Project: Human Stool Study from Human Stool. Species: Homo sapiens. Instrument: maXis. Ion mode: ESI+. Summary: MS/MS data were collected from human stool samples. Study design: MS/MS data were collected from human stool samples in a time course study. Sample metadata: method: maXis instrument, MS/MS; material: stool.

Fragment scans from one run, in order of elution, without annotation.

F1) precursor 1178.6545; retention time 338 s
180.1086	23
211.1469	17
227.1858	32
316.1779	19
356.2325	74
357.2297	15
377.1609	14
403.2150	19
441.3362	17
469.3252	13
595.3723	19
671.3979	15
710.3475	100
711.3392	35
712.3276	13
712.3533	13
713.4556	14
784.4897	16
785.4951	15
871.5227	17
952.4999	14
1178.6482	86

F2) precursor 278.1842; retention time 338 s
103.0574	10
107.0549	6
112.0789	69
113.0866	9
119.0541	4
119.0888	5
123.0479	56
128.1109	5
130.0868	4
131.0523	70
132.0589	10
133.0690	25
147.0842	21
149.0638	81
150.0666	10
165.0914	6
168.1432	100
169.1461	18
193.0915	20
260.1724	15
261.1729	7
278.1838	69

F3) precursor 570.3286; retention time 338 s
161.1367	26
255.2187	23
273.2293	12
353.1882	59
354.1925	11
365.2933	15
383.3044	13
394.3229	30
395.3276	10
412.3345	100
413.3391	38
430.3458	43
431.3501	16
454.3474	18
463.2654	36
472.3572	33
492.2919	29
510.3054	97
511.3075	34
512.3080	11
552.3183	15
570.3272	76

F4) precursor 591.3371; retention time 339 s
126.0955	2
166.0905	5
180.1069	3
285.1673	1
299.1847	6
300.1865	1
303.1792	2
327.1784	1
343.1761	8
344.1838	12
345.1924	63
466.2473	2
468.2634	2
469.2717	2
470.2810	100
471.2827	2
532.2874	1
591.3365	2

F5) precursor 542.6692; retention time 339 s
102.0699	38
124.0842	50
133.0904	100
144.0768	20
146.0995	40
163.0398	20
166.0916	43
168.1064	31
177.1165	94
180.1089	69
187.0653	47
271.1504	20
297.1699	20
298.1735	26
303.1801	20
311.1455	21
417.1301	23
418.2151	19
419.1150	19
419.2317	42
421.2437	52
525.3073	20

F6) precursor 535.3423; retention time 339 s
102.0701	50
120.0845	19
124.0838	17
127.1022	16
128.0751	17
133.0896	85
146.0987	28
156.0730	16
168.1060	24
177.1160	46
178.1152	17
180.1068	100
181.0554	24
187.0697	17
208.1072	16
229.1409	17
246.1150	21
259.0973	18
301.1555	16
346.1518	17
375.1498	17
470.2767	18

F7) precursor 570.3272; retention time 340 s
121.0688	16
133.0912	19
161.1355	30
166.0917	21
177.1172	14
180.1050	16
255.2173	35
273.2284	15
353.1871	62
354.1902	15
394.3219	40
412.3320	100
413.3371	22
430.3421	27
431.3475	14
454.3452	16
463.2634	36
472.3565	35
492.2862	20
510.3017	95
511.3070	22
570.3253	84

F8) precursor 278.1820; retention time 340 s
103.0590	16
112.0788	82
123.0479	60
127.0564	11
131.0520	63
132.0638	11
133.0670	15
144.0841	12
147.0838	32
148.9913	19
149.0289	12
149.0624	100
150.0677	17
166.0930	11
168.1415	62
169.1465	16
174.0808	12
193.0896	31
202.0871	12
216.0974	11
260.1658	19
278.1814	69

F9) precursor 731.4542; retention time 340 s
166.0901	10
180.1064	14
181.0522	4
183.1529	5
197.1360	8
199.1853	34
200.1896	9
211.1504	6
215.1453	6
227.1808	67
228.1845	13
243.1409	20
263.1451	100
264.1479	15
356.2269	78
357.2306	15
376.2314	13
441.3125	7
453.2863	4
469.3117	19
470.3147	4
731.4526	11

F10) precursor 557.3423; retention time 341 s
102.0698	45
124.0835	39
133.0898	100
134.0933	11
144.0801	40
146.0982	38
150.0925	11
166.0933	21
168.1085	14
177.1165	48
180.1058	82
181.0543	10
181.1104	12
188.1096	13
221.1428	30
393.2168	18
413.1159	10
420.2165	15
481.2801	13
482.2794	10
523.2889	10
525.3030	11

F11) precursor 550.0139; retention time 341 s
102.0692	61
111.0781	13
120.0819	17
124.0826	32
126.0938	23
133.0892	100
139.1149	11
146.0951	13
155.1062	22
166.0927	20
168.1068	29
175.0990	16
177.1153	45
180.1066	66
221.1422	13
299.1786	12
303.1793	11
325.1336	12
422.2505	16
470.2731	11
547.3457	11
548.3539	13

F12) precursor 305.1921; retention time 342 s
107.0764	5
108.0829	4
109.0912	5
120.0828	13
121.0897	13
122.0993	63
123.1033	4
124.0784	6
126.0964	3
136.1146	10
138.0954	7
162.0956	4
164.1110	25
165.0970	3
180.1051	83
181.1070	7
182.1211	100
183.1230	7
220.1521	4
246.1393	3
247.1844	19
248.1873	4

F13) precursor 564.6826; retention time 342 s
102.0697	41
120.0841	8
124.0830	42
131.0740	10
133.0891	100
134.0932	11
144.0808	10
146.0959	27
155.1024	26
166.0927	13
168.1036	9
177.1145	50
180.1048	23
221.1436	9
287.1787	10
315.1750	45
316.1811	14
412.2671	10
422.2525	33
423.2640	18
440.2634	11
441.2700	23

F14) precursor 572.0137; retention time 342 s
102.0703	28
124.0838	22
133.0884	100
134.0930	9
144.0783	23
146.0957	21
155.1009	12
166.0913	13
177.1140	49
180.1050	15
221.1409	9
237.1079	11
238.1121	8
353.1853	22
412.3296	23
413.3351	9
430.3439	13
437.2430	15
481.2744	8
482.2788	8
510.3002	17
570.3212	17

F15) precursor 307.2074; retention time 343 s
105.0714	2
107.0751	2
108.0826	6
109.0906	3
110.0979	2
119.0880	2
120.0828	1
121.0905	1
122.0990	76
123.1021	7
126.0933	6
136.1138	5
147.0836	1
164.1094	16
165.0950	2
180.1042	3
182.1206	100
183.1232	12
220.1349	2
247.1838	18
248.1867	3

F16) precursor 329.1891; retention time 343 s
95.0836	7
137.0775	8
146.0974	8
148.0747	15
166.0896	10
173.0877	6
176.0688	8
180.1019	8
192.1108	11
194.1037	6
202.0483	6
204.1043	8
206.1196	17
206.1461	10
220.0655	6
228.0255	6
238.0796	9
265.1016	6
271.2407	7
291.1403	7
301.1593	11
329.1898	100

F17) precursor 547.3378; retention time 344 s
168.1067	4
178.0892	4
180.1038	12
181.1038	4
225.1439	8
271.1464	10
272.1559	41
273.1605	6
283.1430	5
297.1642	31
298.1715	100
299.1754	30
300.1774	7
303.1729	4
420.2339	8
421.2397	6
422.2512	62
423.2547	25
424.2577	6
428.2910	5
545.3187	12
547.3358	39

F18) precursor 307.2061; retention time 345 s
105.0710	4
107.0743	3
108.0812	5
109.0898	2
110.0977	3
119.0863	2
120.0816	1
121.0900	1
122.0983	88
123.1015	9
126.0926	6
136.1125	6
147.0814	1
164.1085	19
165.0932	2
165.1107	3
180.1031	3
182.1196	100
183.1222	10
234.1501	1
247.1824	16
248.1858	3

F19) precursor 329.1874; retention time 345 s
106.0483	11
106.0696	11
122.0959	14
134.1117	17
139.0760	10
147.1145	10
148.0785	24
149.1010	10
162.0768	9
165.0646	9
180.0730	9
183.0997	10
185.0117	10
192.1164	11
194.0194	10
203.0910	15
206.1145	9
249.1333	9
271.1474	11
283.1591	9
297.1248	11
329.1861	100

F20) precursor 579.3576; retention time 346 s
102.0694	67
108.0865	17
116.0691	23
124.0779	17
131.0745	16
133.0862	100
138.0923	16
146.0953	35
150.0901	17
155.0988	17
166.0899	20
168.1022	31
177.1150	35
180.1041	80
181.1068	17
292.1739	17
297.1586	32
298.1658	29
420.2267	20
421.2392	19
423.2515	16
579.3562	16

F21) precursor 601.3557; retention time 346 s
102.0670	50
111.0716	11
117.0933	9
124.0802	32
131.0698	9
133.0859	100
144.0759	30
146.0936	28
149.0760	10
155.0997	14
166.0899	18
168.1056	16
177.1126	70
178.1134	9
180.1003	26
188.1010	13
190.1189	12
198.0570	10
221.1384	23
261.1263	9
329.1920	12
393.2061	13

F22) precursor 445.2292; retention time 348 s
108.0792	20
110.0362	2
124.0742	2
126.0901	2
138.0297	3
150.0896	17
151.0944	3
153.0531	79
154.0566	10
166.0856	8
168.1002	100
169.1031	14
180.0993	7
233.1628	6
260.1238	2
275.1715	10
276.1771	2
293.1821	20
294.1857	3
318.1280	3
319.1377	2
320.1453	4

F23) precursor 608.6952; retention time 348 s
102.0676	11
124.0781	8
133.0844	19
144.0753	3
146.0924	5
155.0970	6
164.0661	3
177.1103	13
180.1001	100
181.1020	11
182.0797	5
287.1366	2
301.1493	3
303.1675	44
304.1707	10
315.1311	3
317.1453	5
357.1802	10
358.1837	13
359.1874	3
482.2268	4
483.2671	3

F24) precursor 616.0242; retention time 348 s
102.0665	52
120.0810	10
124.0794	32
131.0671	10
133.0847	100
144.0750	26
146.0927	15
155.0976	18
166.0852	15
168.1026	20
177.1090	74
180.1013	28
181.0966	10
188.1005	13
190.1171	10
221.1354	26
287.1378	10
293.1832	13
369.1746	11
393.2067	10
437.2372	9
495.2621	9

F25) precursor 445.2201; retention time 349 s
108.0778	30
109.0812	2
110.0343	3
126.0866	6
138.0263	6
150.0872	19
151.0887	2
153.0497	97
154.0535	11
165.0842	2
166.0819	11
167.0833	3
168.0964	100
169.0987	15
180.0958	6
233.1581	6
234.1661	2
275.1664	12
276.1680	2
293.1760	14
294.1771	3
320.1379	5

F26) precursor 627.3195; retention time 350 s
102.0648	21
124.0772	22
133.0824	69
144.0720	18
146.0904	23
155.0952	18
166.0811	28
168.1003	13
177.1065	40
180.0950	41
221.1322	17
303.1587	30
359.1478	15
377.1584	100
378.1630	18
466.2176	22
468.2341	23
484.2285	17
500.2222	13
502.2400	52
503.2451	15
593.3135	19

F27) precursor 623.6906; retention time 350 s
102.0649	44
124.0765	30
133.0818	100
144.0712	13
146.0883	17
155.0932	19
166.0805	11
168.0974	13
177.1064	35
180.0975	21
221.1298	11
301.1439	9
343.1537	8
344.1608	9
377.1584	37
464.1983	11
466.2209	10
468.2337	29
500.2142	9
502.2395	20
593.3099	15
622.0129	68

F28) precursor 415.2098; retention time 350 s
108.0772	25
109.0831	3
123.0394	27
126.0872	3
138.0843	3
150.0858	29
151.0890	3
166.0808	20
167.0864	4
168.0965	100
169.0985	11
180.0973	12
213.0963	3
230.1091	4
233.1566	6
275.1648	9
288.1136	6
290.1272	6
292.1084	4
293.1760	19
294.1277	7
294.1742	3

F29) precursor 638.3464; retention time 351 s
102.0621	33
124.0733	34
131.0632	7
133.0778	100
144.0685	18
146.0855	31
155.0885	19
166.0802	21
168.0930	9
175.0838	11
177.1014	55
178.1040	8
180.0916	32
188.0901	8
210.1002	11
221.1251	11
309.1714	9
329.1682	13
339.1117	11
343.1434	8
344.1492	7
512.1648	12

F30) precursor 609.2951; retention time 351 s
102.0619	4
124.0690	5
126.0841	3
133.0796	4
166.0757	4
168.0914	3
180.0915	100
181.0938	10
287.1203	4
303.1524	45
304.1563	9
305.1601	3
317.1294	6
319.1456	5
358.1671	4
359.1743	7
466.1998	3
482.1956	3
484.2493	11
485.2249	3
485.2415	3
486.2305	3

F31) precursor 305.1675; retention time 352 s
91.0507	8
107.0661	9
119.0763	6
120.0741	18
121.0818	14
122.0891	62
123.0931	7
126.0846	22
136.0697	7
138.0837	14
162.0816	6
162.1247	5
164.0616	15
164.0972	12
180.0909	100
181.0923	14
182.1063	92
183.1092	9
187.1356	6
215.1044	6
247.1689	19
287.1185	7

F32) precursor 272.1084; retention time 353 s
83.9280	12
117.0640	16
148.0370	16
157.0580	13
182.1018	14
185.0634	12
189.0394	12
196.0980	13
197.0698	19
198.0779	16
199.0848	52
200.0856	11
201.0938	12
210.0795	14
212.0910	70
213.0967	29
214.1016	12
216.0150	13
226.1031	20
257.0862	49
258.0868	14
272.1097	100

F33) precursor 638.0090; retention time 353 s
102.0614	86
120.0733	25
124.0722	58
133.0763	97
144.0653	36
146.0832	60
155.0846	68
166.0757	31
168.0920	25
177.0976	59
180.0876	100
275.1508	26
293.1628	25
316.0970	22
337.0935	29
339.1104	39
340.1140	23
343.1387	26
344.1523	27
345.1535	31
512.1609	25
603.2470	25

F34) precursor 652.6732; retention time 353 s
102.0598	46
117.0833	5
124.0714	31
131.0611	6
133.0763	100
134.0774	10
144.0675	11
146.0825	18
155.0865	13
166.0768	6
168.0911	12
177.0986	66
180.0870	20
181.0942	4
199.1113	9
219.0975	5
221.1199	11
232.1134	8
265.1399	5
316.0951	9
327.0652	5
345.0764	4

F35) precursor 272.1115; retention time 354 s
106.0576	8
107.0427	12
181.0760	6
194.0815	11
195.0656	7
196.0612	10
196.0977	21
197.0699	22
198.0782	51
199.0868	49
200.0918	10
210.0767	11
211.0843	13
212.0933	90
213.0995	42
214.1028	8
226.1047	39
227.1087	10
254.0995	17
257.0879	97
258.0892	21
272.1100	100

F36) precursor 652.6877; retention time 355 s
102.0602	71
111.0682	12
113.0502	13
124.0731	40
133.0766	100
134.0792	26
139.0609	14
144.0682	14
146.0839	25
155.0880	57
166.0754	26
168.0928	32
177.1009	93
180.0912	33
221.1244	20
279.1751	14
303.1508	26
309.1610	12
316.0981	16
343.1391	15
347.1412	14
529.2537	14

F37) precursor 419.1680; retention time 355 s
107.0395	11
109.0943	13
143.0789	11
146.0543	14
147.0536	18
161.0548	14
162.0776	11
166.0712	15
168.0903	15
180.0879	49
188.0533	15
189.0657	11
233.0544	14
241.0930	11
253.0855	11
272.1155	14
294.0945	33
294.1158	65
295.1233	39
296.1283	11
297.1100	11
419.1662	100

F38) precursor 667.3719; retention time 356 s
102.0633	62
111.0654	17
117.0836	23
120.0744	13
124.0753	29
131.0648	15
133.0789	100
144.0701	23
146.0840	18
155.0903	23
166.0807	18
175.0859	16
177.1028	69
180.0929	41
181.1014	15
198.1014	13
199.1132	12
255.1341	18
299.1655	11
305.1707	11
422.1862	14
441.1745	14

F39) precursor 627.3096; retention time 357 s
124.0690	28
150.0837	37
166.0768	26
168.0935	45
180.0932	64
273.1435	32
275.1604	31
289.1433	23
291.1558	100
327.1167	24
359.1434	24
377.1523	99
378.1566	25
466.2089	42
467.2184	38
468.2271	37
484.2171	45
500.2170	24
502.2276	54
591.2900	36
593.3046	26
609.3014	32

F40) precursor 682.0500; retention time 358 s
102.0632	30
113.0576	13
115.0703	11
117.0853	11
124.0770	34
131.0662	10
133.0796	100
144.0686	10
146.0875	26
148.0688	8
155.0908	12
166.0829	10
168.0942	22
175.0866	8
177.1051	47
180.0947	32
221.1290	11
252.0997	8
272.1104	8
339.1566	10
345.1268	11
345.1685	9

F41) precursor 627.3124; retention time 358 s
150.0837	43
166.0808	28
168.0928	54
180.0938	100
231.1373	20
273.1460	39
275.1608	32
291.1566	60
292.1570	20
293.1720	33
303.1572	22
317.1404	22
377.1517	69
378.1587	35
466.2152	30
468.2312	33
484.2215	26
500.2142	38
502.2263	34
503.2219	23
591.2925	33
593.3053	24

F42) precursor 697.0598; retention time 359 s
102.0633	41
113.0542	8
124.0755	34
126.0853	8
133.0798	100
144.0704	10
146.0868	25
155.0923	15
166.0794	24
168.0958	21
177.1031	39
178.1058	10
180.0937	22
181.0374	9
188.0936	11
221.1257	21
222.0653	12
254.1349	7
272.1181	9
293.1742	8
303.1575	11
595.3086	7

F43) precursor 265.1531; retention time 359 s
108.0546	14
111.0539	12
126.0867	12
141.0322	28
146.0984	12
148.0443	15
151.0680	100
152.0709	21
153.9863	12
157.1074	13
158.0730	12
165.0278	12
166.0768	23
184.0785	13
189.0659	12
194.0439	14
204.0271	12
208.2024	13
209.0436	15
218.1533	13
223.0896	12
225.1035	12

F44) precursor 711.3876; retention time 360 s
102.0631	41
111.0682	7
113.0557	5
124.0758	42
133.0804	100
134.0858	5
144.0711	10
146.0879	14
155.0919	21
166.0822	6
168.0986	7
177.1046	62
178.1049	7
180.0943	25
199.1194	6
293.1768	5
303.1556	6
459.1941	11
585.2778	18
586.2859	6
708.3491	19
709.3512	14

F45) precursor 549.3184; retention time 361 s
102.0635	3
124.0760	2
133.0803	8
144.0699	2
146.0869	2
177.1044	5
180.0943	2
221.1269	2
227.1437	2
285.1472	2
299.1638	100
300.1703	93
301.1744	21
302.1787	3
422.2278	4
423.2334	5
424.2423	16
425.2493	17
426.2536	7
427.2583	2
547.3044	9
549.3223	24

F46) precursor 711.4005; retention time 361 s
102.0634	14
124.0751	43
133.0802	100
144.0694	18
146.0870	20
155.0917	31
166.0803	14
168.0974	14
177.1051	63
180.0940	62
199.1200	15
291.1560	14
303.1569	13
458.1921	14
458.2315	14
459.1980	27
511.2510	13
584.2786	14
585.2801	45
586.2851	14
708.3493	64
709.3477	53

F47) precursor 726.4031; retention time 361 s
102.0633	58
117.0877	7
124.0749	39
133.0802	100
134.0841	8
144.0713	18
146.0880	29
155.0922	22
166.0823	12
168.0970	10
175.0881	9
177.1035	57
180.0940	28
188.0928	11
199.1182	8
221.1290	12
296.1864	8
310.1204	7
315.1202	10
421.2644	10
433.2617	9
595.3311	7

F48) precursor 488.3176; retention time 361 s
145.0943	17
152.0628	17
157.0930	18
161.1278	16
168.0930	39
178.1157	16
180.0945	47
194.0728	28
253.1836	30
271.1941	58
272.1997	20
273.2091	15
293.1760	14
381.2647	34
382.2644	15
410.2886	37
412.3034	14
428.2968	100
429.3033	33
430.3110	21
470.3006	14
488.3180	37

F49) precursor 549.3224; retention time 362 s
227.1445	2
285.1471	2
299.1638	57
300.1718	100
301.1741	21
302.1757	2
424.2423	11
425.2492	19
426.2538	7
549.3222	34

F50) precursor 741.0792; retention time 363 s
102.0640	38
117.0863	6
124.0754	42
129.0936	6
131.0627	8
133.0801	100
134.0819	13
144.0702	15
146.0876	28
155.0929	20
166.0814	17
168.0974	21
175.0878	11
177.1050	53
178.1095	8
180.0934	29
181.0420	6
188.0984	10
210.1024	7
221.1264	19
254.1336	6
265.1540	6

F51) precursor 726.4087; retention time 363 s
102.0646	43
124.0766	26
133.0790	82
144.0688	25
146.0871	26
155.0902	29
168.0926	28
177.1040	43
180.0925	100
181.0963	17
199.1149	19
293.1761	18
303.1568	20
305.1722	21
308.1803	21
315.1143	26
315.1595	17
331.0866	18
419.1772	22
421.2596	21
433.1590	20
433.2650	19

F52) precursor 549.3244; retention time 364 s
227.1448	2
285.1486	2
299.1648	49
300.1726	100
301.1753	20
302.1790	3
422.2265	1
424.2440	10
425.2516	15
426.2548	5
547.3079	1
549.3239	20

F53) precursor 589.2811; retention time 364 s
102.0653	3
133.0805	4
144.0700	6
166.0829	5
177.1043	7
178.0813	3
180.0951	7
188.0966	3
297.1122	40
298.1155	9
299.1281	16
343.1512	3
404.1797	3
406.1987	3
462.1858	5
463.1874	5
464.2012	100
465.2052	38
466.2160	42
467.2190	10
468.2340	3
589.2814	26

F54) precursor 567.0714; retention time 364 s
102.0637	64
113.0587	6
115.0713	6
117.0869	7
124.0758	29
131.0654	11
133.0805	100
134.0851	10
144.0712	10
146.0876	17
155.0927	17
159.0958	5
166.0824	6
168.0971	7
177.1045	50
178.1064	7
180.0946	14
181.0926	7
190.1123	5
199.1172	5
221.1284	15
525.2742	6

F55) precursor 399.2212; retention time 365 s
107.0478	28
108.0509	2
108.0792	24
109.0823	2
126.0888	3
150.0883	19
151.0913	2
166.0826	4
167.0901	1
168.0990	100
169.1015	10
180.0984	2
214.1178	3
233.1597	4
272.1227	5
273.1257	1
274.1386	16
275.1691	8
276.1715	1
293.1807	10
294.1829	1

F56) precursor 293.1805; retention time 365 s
94.0711	16
108.0792	100
108.0977	20
119.0808	23
119.1134	19
126.0846	19
133.1174	16
150.0839	18
161.1251	24
162.0246	17
166.0777	32
168.0968	76
176.0123	18
178.1230	17
187.1024	22
198.0965	17
211.9912	16
217.0973	19
233.9960	21
238.1065	17
243.1261	16
282.1642	17

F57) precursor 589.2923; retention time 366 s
102.0660	33
124.0780	28
133.0834	64
134.0880	7
144.0749	13
146.0903	21
155.0957	9
166.0861	11
168.1022	9
177.1084	42
221.1337	8
297.1163	21
299.1330	42
300.1358	7
344.1657	7
406.2057	12
462.1908	7
464.2094	68
465.2146	40
466.2251	100
467.2278	28
589.2915	17

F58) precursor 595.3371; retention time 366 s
102.0654	27
124.0772	26
133.0837	81
144.0743	31
146.0916	21
155.0947	14
166.0850	24
168.1028	13
177.1085	51
180.0966	21
188.0969	17
221.1338	12
300.1375	12
344.1643	13
345.1729	63
346.1778	12
466.2215	12
467.2261	25
468.2338	22
470.2550	100
471.2590	22
595.3379	55

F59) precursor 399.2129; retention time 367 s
107.0452	30
108.0485	2
108.0766	24
109.0800	2
122.0912	1
126.0860	4
150.0851	18
151.0884	2
166.0790	5
168.0952	100
169.0980	9
170.1006	1
180.0939	2
214.1131	3
233.1554	3
272.1179	5
274.1324	11
275.1645	9
276.1671	1
293.1744	10
294.1758	1

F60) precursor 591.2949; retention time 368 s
102.0637	7
124.0752	4
133.0810	14
146.0880	4
177.1049	6
180.0936	3
299.1267	43
300.1301	9
343.1535	3
344.1580	3
345.1666	4
348.1919	4
406.1952	5
421.2193	3
464.1987	18
465.2043	13
466.2151	100
467.2179	34
468.2218	6
470.2465	6
589.2756	5
591.2936	27

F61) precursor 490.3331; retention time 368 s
102.0627	7
121.0594	9
133.0808	13
144.0701	5
156.0944	6
161.0881	7
161.1250	25
165.0847	8
177.1042	12
255.1999	21
256.2036	6
273.2101	63
274.2136	13
383.2779	38
384.2803	9
412.3037	33
413.3047	13
430.3148	100
431.3179	32
472.3230	19
473.3263	6
490.3332	54

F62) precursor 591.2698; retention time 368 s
102.0601	4
133.0747	10
177.0972	5
180.0870	5
297.0978	4
299.1144	41
300.1188	9
343.1368	3
344.1436	5
345.1531	6
346.1627	3
348.1783	4
406.1786	9
421.2009	3
464.1791	19
465.1863	14
466.1960	100
467.1992	34
468.2028	6
470.2268	8
589.2546	5
591.2699	24

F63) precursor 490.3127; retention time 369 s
121.0553	5
133.0753	8
147.1032	5
161.0829	6
161.1185	17
165.0782	6
177.0965	4
178.1068	4
255.1900	16
256.1921	4
273.1985	44
274.2017	9
383.2630	28
384.2658	7
412.2867	30
413.2882	9
430.2969	100
431.2993	30
432.3016	5
472.3038	17
473.3033	6
490.3129	50
